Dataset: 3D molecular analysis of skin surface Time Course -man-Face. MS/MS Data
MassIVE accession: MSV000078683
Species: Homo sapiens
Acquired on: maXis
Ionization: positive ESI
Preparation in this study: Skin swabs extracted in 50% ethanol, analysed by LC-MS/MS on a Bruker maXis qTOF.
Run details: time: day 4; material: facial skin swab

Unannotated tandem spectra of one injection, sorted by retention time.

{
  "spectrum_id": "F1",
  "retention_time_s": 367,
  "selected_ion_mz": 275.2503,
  "peaks": [[105.0709,41],[133.0623,31],[133.0967,30],[137.0591,38],[161.0971,37],[162.1023,34],[175.1071,36],[179.1119,42],[203.1110,100],[221.1195,95],[235.1369,36],[239.1212,32],[244.7959,29],[257.7235,47]]
}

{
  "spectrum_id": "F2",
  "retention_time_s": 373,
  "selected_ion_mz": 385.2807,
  "peaks": [[104.0673,74],[111.1145,64],[116.0674,48],[267.2188,100],[275.1932,61],[291.2254,57],[299.1208,79],[341.1850,49],[342.1619,61],[349.2720,57],[355.2113,47],[356.2474,61],[383.1815,55],[383.2648,55]]
}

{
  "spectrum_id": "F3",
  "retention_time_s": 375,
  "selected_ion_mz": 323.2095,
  "peaks": [[155.1490,31],[162.1479,69],[196.9728,41],[197.0706,54],[207.1743,41],[209.1874,63],[213.1817,51],[223.1707,59],[230.0194,25],[258.1615,88],[308.2291,38],[316.8743,59],[321.2043,78],[321.2395,100]]
}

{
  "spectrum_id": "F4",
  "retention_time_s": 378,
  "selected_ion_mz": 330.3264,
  "peaks": [[106.0525,19],[109.1035,17],[123.1256,18],[137.1407,21],[198.1337,22],[205.2195,18],[280.3052,21],[294.3167,22],[311.3082,21],[312.3253,100],[313.3333,46],[328.0174,21],[328.2013,18],[328.3311,18]]
}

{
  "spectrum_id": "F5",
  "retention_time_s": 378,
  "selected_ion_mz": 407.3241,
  "peaks": [[151.0977,42],[169.1898,34],[239.1529,48],[291.1784,35],[294.2055,42],[294.2294,41],[301.2801,37],[339.1579,93],[339.2102,42],[341.1524,36],[349.2727,36],[363.3113,53],[387.2480,46],[405.2600,100]]
}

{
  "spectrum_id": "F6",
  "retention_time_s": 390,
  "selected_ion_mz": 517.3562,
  "peaks": [[144.0740,31],[221.1488,38],[246.1429,43],[247.2339,29],[280.0519,29],[329.2115,41],[362.1778,33],[484.4472,28],[493.7611,36],[501.3260,30],[505.2552,30],[514.9622,100],[515.2844,38],[515.3016,29]]
}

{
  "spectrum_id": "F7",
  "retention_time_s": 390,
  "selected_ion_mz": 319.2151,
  "peaks": [[111.1189,29],[116.8666,23],[151.0952,33],[177.1037,29],[191.0926,31],[191.9685,24],[201.1596,23],[207.0654,29],[251.1581,24],[263.3001,28],[301.2139,74],[303.2390,49],[317.2083,100],[317.3097,35]]
}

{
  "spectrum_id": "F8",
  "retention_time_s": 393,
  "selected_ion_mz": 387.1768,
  "peaks": [[166.0895,61],[263.1545,43],[285.1371,57],[310.3111,43],[311.2866,43],[336.2195,38],[336.7274,87],[341.1184,38],[355.2602,36],[360.8112,41],[384.6824,39],[385.0182,42],[385.1788,68],[385.2800,100]]
}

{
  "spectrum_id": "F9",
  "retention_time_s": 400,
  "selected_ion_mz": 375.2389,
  "peaks": [[123.0816,75],[162.9627,67],[169.0917,55],[219.1250,59],[253.7644,64],[265.2614,53],[267.2001,59],[309.1631,58],[315.1812,72],[332.2308,50],[341.2114,61],[372.3585,86],[373.2385,66],[373.2740,100]]
}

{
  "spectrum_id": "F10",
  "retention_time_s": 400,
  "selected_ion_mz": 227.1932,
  "peaks": [[111.0813,37],[111.1260,36],[121.0936,39],[125.0970,36],[133.1061,39],[135.1184,44],[139.1103,34],[149.1334,50],[153.1270,52],[157.1189,37],[167.1433,39],[167.1716,39],[191.1836,67],[209.1897,100]]
}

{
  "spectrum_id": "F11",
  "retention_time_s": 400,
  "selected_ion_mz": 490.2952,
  "peaks": [[126.0650,53],[226.2440,62],[270.3325,53],[283.1597,51],[284.1709,55],[363.3119,59],[367.6915,64],[424.2144,57],[459.6504,51],[479.3164,56],[479.5192,56],[487.3480,73],[488.2668,100],[488.3579,70]]
}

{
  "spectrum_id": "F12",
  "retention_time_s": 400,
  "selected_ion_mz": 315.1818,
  "peaks": [[111.1254,66],[149.0619,57],[183.1408,76],[207.9517,22],[223.2037,100],[247.7353,50],[255.1772,81],[263.2425,64],[271.1630,81],[283.1485,71],[286.2885,52],[313.1655,72],[313.2162,83],[313.3135,43]]
}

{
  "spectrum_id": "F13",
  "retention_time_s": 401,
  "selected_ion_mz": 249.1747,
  "peaks": [[135.0510,75],[135.1134,56],[142.0814,81],[145.8978,48],[185.0410,100],[208.0576,65],[209.0930,75],[209.8471,77],[245.1354,63],[247.1933,23]]
}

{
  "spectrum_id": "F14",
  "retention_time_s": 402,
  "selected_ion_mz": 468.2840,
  "peaks": [[108.9934,74],[187.1498,69],[214.2379,51],[226.9417,59],[237.7320,51],[249.1812,67],[265.1508,100],[268.1832,69],[271.1714,54],[302.1409,59],[345.2300,60],[370.2027,53],[452.3565,63],[466.2446,56]]
}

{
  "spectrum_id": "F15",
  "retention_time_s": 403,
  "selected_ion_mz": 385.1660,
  "peaks": [[198.8260,9],[260.7289,9],[271.1630,43],[272.1633,9],[272.2068,11],[285.0397,10],[290.1735,9],[316.2328,11],[324.1784,9],[342.2291,9],[361.2272,9],[383.1824,100],[383.2428,11],[383.2754,23]]
}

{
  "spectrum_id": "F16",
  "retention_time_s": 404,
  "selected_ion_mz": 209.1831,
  "peaks": [[121.0989,45],[123.1212,36],[135.1135,49],[163.1531,49],[191.1764,100]]
}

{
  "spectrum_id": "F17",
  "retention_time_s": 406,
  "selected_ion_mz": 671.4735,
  "peaks": [[177.1172,16],[209.9685,14],[293.1758,14],[301.2760,13],[477.8513,15],[507.2936,17],[518.5127,15],[591.3671,14],[605.4207,100],[605.5502,14],[606.4315,56],[618.5938,19],[649.3513,14],[651.3409,14]]
}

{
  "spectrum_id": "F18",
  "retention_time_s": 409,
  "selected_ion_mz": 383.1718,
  "peaks": [[135.0024,80],[142.9398,100],[195.1279,92],[243.1858,72],[253.1588,97],[271.1553,83],[306.3833,73],[307.1857,82],[350.7957,88],[352.3817,73],[358.1778,73],[369.3530,73],[381.2239,87],[381.2632,90]]
}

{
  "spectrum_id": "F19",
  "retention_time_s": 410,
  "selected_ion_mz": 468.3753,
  "peaks": [[114.0631,13],[175.0994,14],[177.1202,14],[221.1389,16],[229.0428,13],[257.2469,17],[283.1815,34],[301.2740,14],[383.1765,20],[451.3642,100],[452.3639,35],[465.2728,24],[465.7771,12],[466.2884,12]]
}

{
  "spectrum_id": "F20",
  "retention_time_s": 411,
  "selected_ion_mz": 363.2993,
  "peaks": [[107.0694,33],[110.0308,32],[127.1515,27],[133.0858,34],[177.1090,65],[194.9920,32],[195.0336,29],[195.1226,100],[197.1239,27],[210.1387,37],[257.2326,54],[275.2634,27],[297.2414,30],[303.2667,27]]
}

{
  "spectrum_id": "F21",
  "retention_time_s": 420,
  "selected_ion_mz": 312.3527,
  "peaks": [[81.9646,71],[105.0342,96],[125.0835,65],[238.2142,75],[250.1688,47],[270.9937,100],[273.0256,85],[273.1769,69],[283.2487,45],[288.8432,80],[293.2437,53],[310.1505,64],[310.1996,95],[310.2697,51]]
}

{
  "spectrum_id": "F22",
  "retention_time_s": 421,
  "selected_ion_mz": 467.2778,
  "peaks": [[163.1403,16],[211.1233,20],[241.2246,16],[255.2308,23],[261.2083,16],[283.1881,22],[290.2213,18],[296.2332,19],[348.4026,22],[427.2048,31],[465.2393,17],[465.2763,22],[465.3388,20],[467.2837,100]]
}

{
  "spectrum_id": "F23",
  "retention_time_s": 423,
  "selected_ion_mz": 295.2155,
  "peaks": [[167.1072,91],[181.0805,85],[181.1234,94],[205.1654,64],[236.1758,100],[239.2321,81],[251.2029,91],[253.0861,77],[277.1983,79],[279.1602,77],[279.2300,79],[280.2287,72],[293.2030,74],[293.2608,77]]
}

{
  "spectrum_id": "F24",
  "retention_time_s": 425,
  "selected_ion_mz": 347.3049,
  "peaks": [[95.0886,35],[151.0989,44],[195.1390,22],[242.1344,39],[249.1843,26],[267.8964,38],[285.2787,42],[286.2814,42],[287.1880,21],[289.2220,34],[303.2940,43],[304.1404,40],[309.2397,32],[345.2371,100]]
}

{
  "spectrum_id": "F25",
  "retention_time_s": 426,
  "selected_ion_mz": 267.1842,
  "peaks": [[95.0789,31],[111.0791,22],[149.1346,36],[167.1688,6],[185.1959,26],[206.8049,15],[209.2392,25],[223.1379,30],[223.1766,24],[229.2246,100],[233.2363,34],[242.0601,21],[251.2276,21]]
}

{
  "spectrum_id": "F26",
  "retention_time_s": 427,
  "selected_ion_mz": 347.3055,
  "peaks": [[111.0812,59],[133.0875,73],[135.1204,25],[141.1672,94],[146.0349,49],[151.0930,92],[191.1697,84],[217.1991,100],[275.1938,53],[299.2109,76],[329.2586,67],[331.2480,80],[345.2431,69],[345.3669,25]]
}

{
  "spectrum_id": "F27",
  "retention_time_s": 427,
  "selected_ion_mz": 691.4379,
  "peaks": [[172.8808,59],[257.1647,54],[308.2186,75],[356.8983,63],[366.1432,53],[373.3419,52],[465.2181,100],[491.2701,54],[603.6507,58],[678.4000,51],[687.4292,51],[687.5127,54],[688.4271,88],[689.4468,78]]
}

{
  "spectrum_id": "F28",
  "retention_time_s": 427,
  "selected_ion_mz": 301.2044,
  "peaks": [[123.1168,46],[125.1012,45],[140.8268,55],[189.1278,53],[199.1998,44],[220.2161,64],[222.9210,36],[240.2335,54],[258.1998,41],[263.2357,63],[282.2747,49],[299.0826,28],[299.1661,37],[299.1925,100]]
}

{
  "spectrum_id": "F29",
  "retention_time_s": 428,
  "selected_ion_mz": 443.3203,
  "peaks": [[108.0128,74],[173.1085,64],[191.0624,82],[251.1551,71],[263.2518,68],[302.2240,89],[322.1824,66],[347.3107,85],[361.7766,85],[386.2656,76],[413.0074,79],[419.2844,73],[421.1775,76],[441.2862,100]]
}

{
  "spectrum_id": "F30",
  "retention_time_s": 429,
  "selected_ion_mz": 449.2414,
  "peaks": [[149.9866,11],[200.0832,9],[219.2190,10],[243.7757,10],[250.2318,10],[256.2145,11],[277.2116,12],[337.9505,11],[369.2952,100],[369.3723,13],[370.2995,35],[447.2703,9],[447.3147,18],[449.2473,19]]
}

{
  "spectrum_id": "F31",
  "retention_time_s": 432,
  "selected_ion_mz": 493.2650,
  "peaks": [[139.0351,5],[187.1485,4],[219.1099,5],[221.1889,5],[241.1969,5],[265.1475,5],[285.1711,5],[357.1990,4],[375.4637,5],[411.8432,4],[412.7323,5],[413.3226,100],[414.3263,41],[417.3425,5]]
}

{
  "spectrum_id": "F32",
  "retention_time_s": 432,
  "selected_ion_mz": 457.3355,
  "peaks": [[133.0850,67],[176.1037,94],[177.1115,92],[206.9363,90],[229.2137,67],[231.1735,86],[303.1895,100],[347.1588,71],[396.2961,90],[415.2546,76],[416.1758,78],[424.7830,92],[455.2983,69],[455.7656,90]]
}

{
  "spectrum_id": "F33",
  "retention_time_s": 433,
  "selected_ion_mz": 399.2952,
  "peaks": [[90.0469,44],[142.9389,32],[156.8017,38],[211.8611,30],[222.0300,47],[227.0583,30],[273.1859,33],[311.1917,36],[317.3593,54],[330.2664,60],[335.2950,50],[348.1237,36],[393.8474,47],[397.2021,100]]
}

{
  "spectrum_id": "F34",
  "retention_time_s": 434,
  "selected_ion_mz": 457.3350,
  "peaks": [[152.9922,90],[189.1304,74],[237.2320,49],[250.1655,59],[290.2790,49],[295.2407,49],[313.1826,47],[324.1931,53],[352.3592,62],[398.2048,62],[423.2794,62],[441.2876,65],[445.1672,57],[455.3107,100]]
}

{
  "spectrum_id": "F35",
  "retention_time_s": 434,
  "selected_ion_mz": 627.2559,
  "peaks": [[231.2919,14],[277.1451,13],[385.2491,15],[439.3348,15],[481.3463,12],[545.4035,19],[548.4169,12],[559.2888,100],[560.2841,33],[560.6165,12],[561.2860,22],[561.3378,12],[615.0980,14],[625.3978,17]]
}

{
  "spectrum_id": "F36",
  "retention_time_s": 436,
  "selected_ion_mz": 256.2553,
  "peaks": [[139.1079,77],[153.1203,51],[163.1454,89],[167.0968,70],[189.1250,37],[209.1039,77],[215.2032,89],[219.2189,68],[220.2132,81],[237.2260,28],[254.1097,56],[254.1398,100]]
}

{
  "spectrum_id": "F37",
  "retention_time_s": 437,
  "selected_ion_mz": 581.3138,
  "peaks": [[299.1357,3],[308.7610,3],[457.2599,3],[480.1953,4],[486.9793,3],[501.3754,100],[502.3800,36],[503.3811,11],[511.2241,3],[548.3555,4],[548.8518,7],[549.3499,3],[562.6602,3],[578.0223,3]]
}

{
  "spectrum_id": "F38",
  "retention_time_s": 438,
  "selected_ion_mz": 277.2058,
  "peaks": [[95.0520,80],[121.1069,61],[189.8544,57],[233.2218,100],[235.1559,84],[261.2220,65]]
}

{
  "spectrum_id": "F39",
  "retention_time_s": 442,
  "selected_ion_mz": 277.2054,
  "peaks": [[209.9685,67],[227.8784,26],[237.2201,54],[255.1390,100],[257.2383,78],[259.1156,48],[275.1577,74]]
}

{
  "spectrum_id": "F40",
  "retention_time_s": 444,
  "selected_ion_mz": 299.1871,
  "peaks": [[95.0866,36],[115.0534,36],[211.1580,50],[217.9946,49],[219.2135,53],[225.2340,42],[236.2031,33],[237.2233,100],[246.2834,33],[253.2220,39],[256.1346,35],[256.2334,37],[281.1854,33],[283.2715,50]]
}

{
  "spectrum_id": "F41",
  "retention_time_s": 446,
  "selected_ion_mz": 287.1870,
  "peaks": [[74.8774,15],[156.8444,41],[163.0184,51],[186.1317,25],[208.1208,43],[220.9374,31],[244.2308,100],[245.2384,25],[262.2517,57],[262.8032,53],[263.2551,37],[285.2251,60],[285.2923,66]]
}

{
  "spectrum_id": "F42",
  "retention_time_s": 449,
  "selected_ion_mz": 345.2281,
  "peaks": [[109.1120,100],[125.1332,94],[133.0878,87],[212.1546,81],[251.7994,60],[276.1956,78],[280.1624,81],[297.2385,65],[308.2261,89],[327.2867,59],[332.7935,71],[343.1178,60],[343.1679,92],[343.2218,86]]
}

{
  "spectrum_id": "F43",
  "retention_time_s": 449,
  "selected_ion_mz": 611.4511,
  "peaks": [[123.0441,77],[193.0901,67],[285.2782,68],[329.3101,79],[332.0060,92],[345.2434,74],[345.3009,68],[414.8587,100],[440.1604,89],[453.3442,68],[567.4575,67],[608.3737,85],[608.6057,97],[608.7776,62]]
}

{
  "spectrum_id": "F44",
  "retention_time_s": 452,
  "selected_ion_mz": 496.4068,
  "peaks": [[117.0886,11],[135.1021,13],[178.1094,14],[226.9519,13],[228.2393,12],[260.1709,13],[283.1790,26],[283.2678,13],[285.2796,21],[479.3911,100],[479.4649,11],[480.3906,24],[480.3968,15],[480.4160,21]]
}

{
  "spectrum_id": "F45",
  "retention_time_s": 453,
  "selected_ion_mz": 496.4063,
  "peaks": [[133.0855,62],[141.0988,62],[153.0936,72],[207.0544,63],[227.9443,54],[268.7446,66],[362.9328,61],[413.2954,59],[425.1333,61],[429.1563,55],[436.3688,80],[479.3980,100],[480.3974,86],[494.7490,54]]
}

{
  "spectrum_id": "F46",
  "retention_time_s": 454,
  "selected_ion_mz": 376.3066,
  "peaks": [[124.0418,52],[174.9072,100],[199.0596,44],[282.7735,27],[298.2721,62],[299.8692,25],[308.8902,54],[318.8227,24],[319.1462,27],[348.0244,73],[366.1474,59],[370.9618,75],[370.9924,32],[374.8051,65]]
}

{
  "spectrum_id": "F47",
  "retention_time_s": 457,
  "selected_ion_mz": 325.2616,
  "peaks": [[92.8603,66],[95.1276,75],[104.8754,93],[107.9674,64],[120.0185,66],[124.1128,100],[139.1199,66],[152.9951,77],[194.9504,77],[241.2438,77],[279.2342,77],[310.3312,77],[311.2851,80],[323.1117,84]]
}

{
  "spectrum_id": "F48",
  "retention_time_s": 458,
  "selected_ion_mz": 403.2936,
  "peaks": [[101.0584,26],[171.1401,100],[177.1174,28],[213.1676,20],[263.1263,24],[292.8455,20],[303.2392,21],[308.2221,25],[335.2631,53],[337.2379,20],[358.3095,33],[363.1679,20],[367.3407,22],[401.2252,20]]
}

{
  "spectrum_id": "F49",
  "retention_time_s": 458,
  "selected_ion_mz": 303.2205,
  "peaks": [[107.0654,39],[151.9993,36],[153.9665,43],[163.1505,50],[205.1225,27],[211.1205,32],[219.1128,49],[237.2351,33],[240.2304,36],[241.1073,39],[281.0587,23],[301.1419,100],[301.2101,70],[301.2870,40]]
}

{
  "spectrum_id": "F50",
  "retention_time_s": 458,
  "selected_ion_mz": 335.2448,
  "peaks": [[94.0492,19],[105.0709,19],[109.8866,26],[142.0055,23],[143.1057,17],[171.8199,21],[184.0898,22],[220.8663,20],[257.0848,25],[292.2151,19],[307.1920,19],[318.2255,19],[333.2414,100],[333.2850,18]]
}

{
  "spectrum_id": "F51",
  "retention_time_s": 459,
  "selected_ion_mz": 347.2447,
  "peaks": [[110.9260,19],[132.0677,18],[149.8135,21],[168.9106,28],[199.9898,22],[270.7053,21],[285.2955,18],[301.8296,19],[324.8744,28],[328.1472,20],[329.3849,23],[340.1528,28],[345.2431,100],[345.7146,21]]
}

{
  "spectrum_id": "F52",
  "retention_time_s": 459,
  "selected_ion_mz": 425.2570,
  "peaks": [[86.0580,32],[114.0926,30],[125.0545,29],[191.1806,38],[212.2122,37],[213.1671,40],[219.2159,42],[310.2064,32],[311.2273,35],[313.2103,98],[327.1747,42],[422.3464,30],[423.2850,100],[423.3573,46]]
}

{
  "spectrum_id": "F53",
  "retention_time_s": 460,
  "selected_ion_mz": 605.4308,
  "peaks": [[185.1064,31],[220.0712,23],[313.1437,28],[325.2078,100],[327.2102,28],[554.8676,26],[583.3587,37],[598.3074,23],[602.4282,27],[602.8618,30],[603.4452,82],[603.4985,27],[603.6990,22],[605.4291,30]]
}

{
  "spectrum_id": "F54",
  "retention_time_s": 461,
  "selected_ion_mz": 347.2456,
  "peaks": [[100.9423,44],[113.9397,65],[155.8068,56],[198.1647,47],[213.0046,45],[234.8655,45],[283.7581,53],[290.7848,50],[301.2137,47],[307.1888,51],[325.2065,50],[326.2214,52],[345.2044,47],[345.2378,100]]
}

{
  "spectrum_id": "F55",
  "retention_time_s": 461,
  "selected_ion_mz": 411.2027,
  "peaks": [[130.9790,40],[142.9416,40],[237.1066,45],[277.1388,45],[301.2018,42],[307.1784,40],[313.2076,53],[327.1675,55],[345.2431,49],[351.2360,47],[370.7623,40],[409.2406,40],[409.2856,100],[409.3318,55]]
}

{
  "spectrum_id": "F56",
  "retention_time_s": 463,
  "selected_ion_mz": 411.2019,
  "peaks": [[79.9180,51],[145.0458,67],[163.0694,48],[232.9570,54],[264.2056,49],[301.1388,70],[301.2005,44],[325.2588,48],[326.1388,60],[327.1748,61],[345.2341,100],[346.2444,46],[347.2785,58],[374.2888,47]]
}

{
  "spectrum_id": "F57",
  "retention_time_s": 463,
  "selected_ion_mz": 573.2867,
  "peaks": [[209.0898,44],[307.8835,42],[316.2301,41],[317.2377,43],[330.2565,41],[453.3566,59],[519.4512,41],[536.4722,42],[539.9676,41],[554.3438,53],[569.9014,54],[570.9995,43],[571.3338,100],[571.4277,64]]
}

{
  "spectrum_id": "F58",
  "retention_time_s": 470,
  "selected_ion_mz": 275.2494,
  "peaks": [[107.0779,54],[199.1327,22],[200.9794,42],[201.1826,51],[207.1719,38],[230.0862,33],[237.2203,53],[257.2421,100],[259.8051,38],[262.1523,56],[273.1707,58]]
}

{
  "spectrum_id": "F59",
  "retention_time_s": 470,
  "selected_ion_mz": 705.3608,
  "peaks": [[127.1130,34],[158.0559,28],[323.1411,31],[533.3884,33],[585.4344,100],[586.4294,47],[587.4391,38],[603.4478,34],[625.4942,34],[674.3948,28],[675.4134,31],[702.4971,49],[702.6629,31],[703.4624,41]]
}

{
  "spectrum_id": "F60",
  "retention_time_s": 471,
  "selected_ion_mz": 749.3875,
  "peaks": [[97.1002,33],[167.0995,30],[196.0689,34],[221.1755,26],[309.1315,25],[399.2505,22],[467.4319,24],[503.2357,30],[582.4756,22],[629.4609,100],[728.8699,30],[745.5002,42],[746.5208,41],[747.4528,26]]
}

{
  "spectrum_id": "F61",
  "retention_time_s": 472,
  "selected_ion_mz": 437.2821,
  "peaks": [[174.9992,51],[270.0118,61],[274.1648,57],[301.1999,76],[302.2049,25],[314.1629,58],[316.1805,67],[323.2542,52],[325.2228,100],[368.0769,58],[371.1687,52],[388.8559,60],[432.3572,57],[435.3171,28]]
}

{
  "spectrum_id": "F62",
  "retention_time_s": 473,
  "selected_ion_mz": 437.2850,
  "peaks": [[123.1167,69],[262.8643,78],[277.2909,73],[301.2156,96],[302.2239,80],[323.2621,78],[367.2674,86],[369.2025,73],[397.3990,71],[401.3486,71],[429.9969,100],[430.4881,98],[435.2959,82],[435.3593,82]]
}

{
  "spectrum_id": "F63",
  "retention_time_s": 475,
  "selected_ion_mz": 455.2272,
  "peaks": [[142.9328,80],[169.1971,100],[331.2687,63],[348.2458,67],[381.3165,72],[381.9774,89],[385.2285,76],[389.1841,65],[436.1713,81],[438.4271,76],[440.3838,69],[452.1944,61],[452.8972,65],[453.3378,76]]
}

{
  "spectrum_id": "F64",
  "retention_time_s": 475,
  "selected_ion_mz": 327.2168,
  "peaks": [[84.1117,97],[97.0645,75],[98.9858,85],[100.1337,78],[101.8839,69],[158.1277,100],[166.1662,69],[166.9625,71],[197.9483,71],[235.2369,68],[247.0018,73],[247.2395,68],[265.2548,69],[284.3039,64]]
}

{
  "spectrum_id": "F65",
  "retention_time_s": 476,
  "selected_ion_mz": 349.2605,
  "peaks": [[165.1620,23],[230.7468,31],[277.1378,29],[282.1367,31],[291.1878,31],[305.0044,35],[306.2780,29],[313.7950,32],[323.3936,26],[325.2360,35],[347.1505,24],[347.1760,32],[347.2174,27],[347.2539,100]]
}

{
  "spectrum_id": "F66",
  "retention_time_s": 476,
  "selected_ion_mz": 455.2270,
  "peaks": [[101.9422,45],[142.9376,100],[142.9417,52],[160.9433,70],[169.0677,51],[179.1194,81],[219.9350,59],[279.9513,52],[327.2383,81],[387.2391,57],[411.3172,58],[422.6848,45],[453.2065,48],[453.3098,51]]
}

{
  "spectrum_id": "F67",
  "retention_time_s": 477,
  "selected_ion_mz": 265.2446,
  "peaks": [[97.1002,28],[101.1003,36],[111.1211,26],[121.1047,30],[125.0969,36],[137.1151,27],[137.8876,32],[139.1099,32],[151.1443,28],[163.1532,31],[177.1595,28],[247.2424,100],[248.2453,27],[263.1247,55]]
}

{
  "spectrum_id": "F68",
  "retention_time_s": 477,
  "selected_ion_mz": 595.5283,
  "peaks": [[101.0363,51],[121.1022,54],[133.0807,53],[141.1152,60],[200.0210,51],[327.2215,52],[441.8192,51],[552.3712,86],[577.5376,100],[578.5328,94],[582.5715,61],[592.4922,78],[592.9166,51],[593.3528,87]]
}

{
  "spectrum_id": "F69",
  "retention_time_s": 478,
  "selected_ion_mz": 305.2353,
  "peaks": [[193.0870,72],[235.1368,60],[236.1114,68],[247.1432,84],[249.1843,80],[287.2014,84],[303.1290,100],[303.1657,84],[303.2766,54]]
}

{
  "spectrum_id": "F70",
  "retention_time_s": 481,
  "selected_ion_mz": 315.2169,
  "peaks": [[119.0581,41],[124.1209,68],[149.0636,65],[211.2151,63],[217.1513,42],[235.2458,57],[237.9920,71],[272.2675,100],[275.2686,43],[277.2004,67],[288.7641,43],[290.2711,66],[293.1265,59],[313.0828,58]]
}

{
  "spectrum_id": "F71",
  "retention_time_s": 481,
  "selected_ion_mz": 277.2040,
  "peaks": [[105.0705,100],[106.1259,12],[125.0050,10],[158.1926,73],[165.1286,78],[221.1525,41],[261.1494,61],[275.1233,63]]
}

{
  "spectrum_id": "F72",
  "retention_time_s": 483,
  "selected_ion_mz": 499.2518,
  "peaks": [[135.1222,23],[142.9372,52],[218.0057,23],[226.9521,43],[250.8608,19],[271.2318,23],[381.2734,57],[382.2801,28],[395.2882,27],[410.8528,26],[413.2997,23],[440.3296,53],[466.3162,70],[497.3554,100]]
}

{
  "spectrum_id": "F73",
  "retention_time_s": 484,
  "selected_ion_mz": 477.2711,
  "peaks": [[216.9200,8],[266.1071,10],[308.2388,12],[327.7572,23],[344.1835,13],[381.3051,12],[397.3272,100],[397.3862,11],[398.3211,20],[399.1657,8],[435.2700,11],[474.2453,10],[474.3493,12],[474.8046,11]]
}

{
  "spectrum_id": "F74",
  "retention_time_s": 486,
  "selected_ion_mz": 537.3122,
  "peaks": [[254.0808,63],[271.2521,86],[287.1438,63],[311.2955,71],[370.0146,92],[399.3173,65],[474.2762,73],[488.2698,75],[488.3314,81],[529.6104,77],[531.3431,100],[534.0074,77],[534.4629,65],[534.8056,100]]
}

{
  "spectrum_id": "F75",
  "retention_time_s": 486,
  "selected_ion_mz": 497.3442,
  "peaks": [[138.1539,35],[226.9514,57],[294.9225,38],[355.2655,39],[356.2739,30],[381.2742,100],[419.3607,30],[423.2778,39],[439.3236,86],[444.4160,37],[466.5320,40],[467.0781,32],[467.8140,38],[495.3762,30]]
}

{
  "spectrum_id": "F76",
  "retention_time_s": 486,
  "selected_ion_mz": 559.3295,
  "peaks": [[191.1172,61],[221.1383,82],[261.1083,91],[263.2450,64],[279.8718,91],[317.2212,70],[461.2556,62],[480.2460,61],[516.3609,62],[541.3685,64],[556.5081,77],[556.6880,100],[557.3456,77],[557.5007,79]]
}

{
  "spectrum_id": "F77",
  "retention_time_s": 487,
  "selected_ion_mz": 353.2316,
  "peaks": [[117.9144,50],[149.1319,46],[188.7745,51],[283.1241,60],[311.8732,60],[326.9759,57],[329.2760,49],[331.3001,62],[332.3022,60],[333.3044,64],[350.2762,53],[351.1935,49],[351.2313,58],[351.2794,100]]
}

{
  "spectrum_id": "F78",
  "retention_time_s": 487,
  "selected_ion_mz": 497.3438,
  "peaks": [[181.0854,46],[226.9514,79],[227.9559,45],[315.2270,37],[373.2488,39],[381.2782,88],[382.2532,45],[395.2864,39],[419.3687,100],[439.3160,59],[440.3143,54],[480.4377,39],[494.3089,63],[495.3786,52]]
}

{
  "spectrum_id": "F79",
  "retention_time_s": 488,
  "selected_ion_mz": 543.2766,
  "peaks": [[142.9368,95],[142.9771,72],[185.9875,69],[244.0986,70],[254.2808,72],[270.9802,77],[306.2994,100],[375.2912,70],[424.3280,72],[505.4204,72],[510.3318,84],[532.1785,91],[540.3433,81],[541.3362,67]]
}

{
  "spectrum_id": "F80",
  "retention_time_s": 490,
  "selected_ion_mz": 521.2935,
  "peaks": [[235.1405,33],[252.2419,31],[294.1960,29],[320.8627,31],[323.1485,33],[383.3188,27],[441.2722,36],[441.3551,100],[442.3527,44],[458.1373,27],[502.3841,27],[518.3378,31],[518.3553,35],[519.3956,28]]
}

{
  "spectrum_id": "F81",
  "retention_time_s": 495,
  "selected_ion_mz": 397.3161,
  "peaks": [[155.0798,78],[241.8066,70],[285.1917,47],[306.8368,100],[311.3261,83],[321.2439,97],[322.9620,57],[329.2472,63],[347.2600,45],[359.0037,82],[361.0051,93],[379.3036,43],[395.2322,53],[395.4459,73]]
}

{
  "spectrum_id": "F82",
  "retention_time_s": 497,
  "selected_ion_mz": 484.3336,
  "peaks": [[117.0949,24],[133.8233,22],[139.0681,22],[173.1557,21],[185.1337,25],[214.1604,25],[231.1819,21],[233.1713,22],[371.2375,23],[403.2131,21],[481.2608,100],[481.3628,46],[482.2779,26],[482.3697,47]]
}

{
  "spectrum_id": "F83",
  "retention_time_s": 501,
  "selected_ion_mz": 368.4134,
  "peaks": [[79.0538,98],[124.0040,88],[159.8499,100],[185.8901,65],[212.9407,61],[253.2159,71],[293.1245,65],[300.1977,67],[307.2585,86],[322.2825,80],[329.2386,71],[332.2377,73],[347.1188,65],[366.3985,80]]
}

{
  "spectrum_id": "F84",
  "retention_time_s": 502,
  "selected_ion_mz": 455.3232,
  "peaks": [[179.0614,54],[179.1732,36],[238.0698,57],[311.0099,40],[321.2543,29],[328.9049,36],[388.8518,33],[395.1488,29],[398.2925,50],[408.2846,46],[408.7794,57],[434.7897,20],[453.2038,100],[453.3394,35]]
}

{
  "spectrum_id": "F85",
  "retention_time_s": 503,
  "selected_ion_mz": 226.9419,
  "peaks": [[107.0883,35],[118.9655,29],[158.9611,100],[173.0775,6],[188.1086,40],[212.1054,47],[225.1020,42]]
}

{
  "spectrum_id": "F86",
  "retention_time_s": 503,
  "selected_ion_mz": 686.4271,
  "peaks": [[129.1090,50],[184.1226,79],[431.2039,51],[441.3765,45],[529.7954,58],[551.2465,54],[621.4490,55],[641.9531,72],[642.9318,71],[650.9099,53],[663.0513,68],[683.3715,66],[683.4249,82],[683.9283,100]]
}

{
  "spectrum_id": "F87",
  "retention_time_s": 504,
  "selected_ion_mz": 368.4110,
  "peaks": [[87.8824,59],[107.0861,72],[299.1939,38],[299.2180,55],[321.1760,50],[325.0650,36],[327.1532,39],[329.2551,84],[330.2414,66],[351.3218,63],[357.3951,100],[362.1101,36],[366.1416,52],[366.2692,64]]
}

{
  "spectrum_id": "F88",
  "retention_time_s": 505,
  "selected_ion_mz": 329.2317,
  "peaks": [[114.9809,72],[180.1950,100],[199.9814,80],[213.7778,48],[215.2003,74],[234.2130,59],[263.1161,66],[286.2775,62],[286.9857,48],[287.1374,70],[288.2852,66],[290.1774,46],[291.1988,54],[313.3342,64]]
}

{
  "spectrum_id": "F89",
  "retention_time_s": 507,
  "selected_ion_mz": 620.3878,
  "peaks": [[226.9568,61],[441.3883,47],[449.2423,52],[467.2940,100],[530.8624,47],[545.3687,53],[603.0202,47],[608.7177,69],[616.3726,52],[616.8767,49],[617.9103,61],[618.3837,49],[618.5085,55],[618.7071,62]]
}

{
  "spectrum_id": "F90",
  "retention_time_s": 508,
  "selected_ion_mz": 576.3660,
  "peaks": [[133.0235,79],[183.1004,66],[211.0978,71],[214.1131,62],[353.9197,62],[364.2193,85],[512.3137,78],[558.0853,64],[565.3818,95],[565.3998,74],[572.8456,75],[573.9430,66],[574.0622,89],[574.4033,100]]
}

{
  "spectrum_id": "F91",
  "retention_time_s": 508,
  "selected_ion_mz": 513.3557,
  "peaks": [[190.8812,42],[214.1510,100],[229.2221,54],[231.1925,42],[242.9308,41],[258.2419,66],[272.6982,45],[289.2383,46],[427.2727,49],[488.3418,41],[503.3658,44],[510.3314,49],[510.8596,46],[513.3555,71]]
}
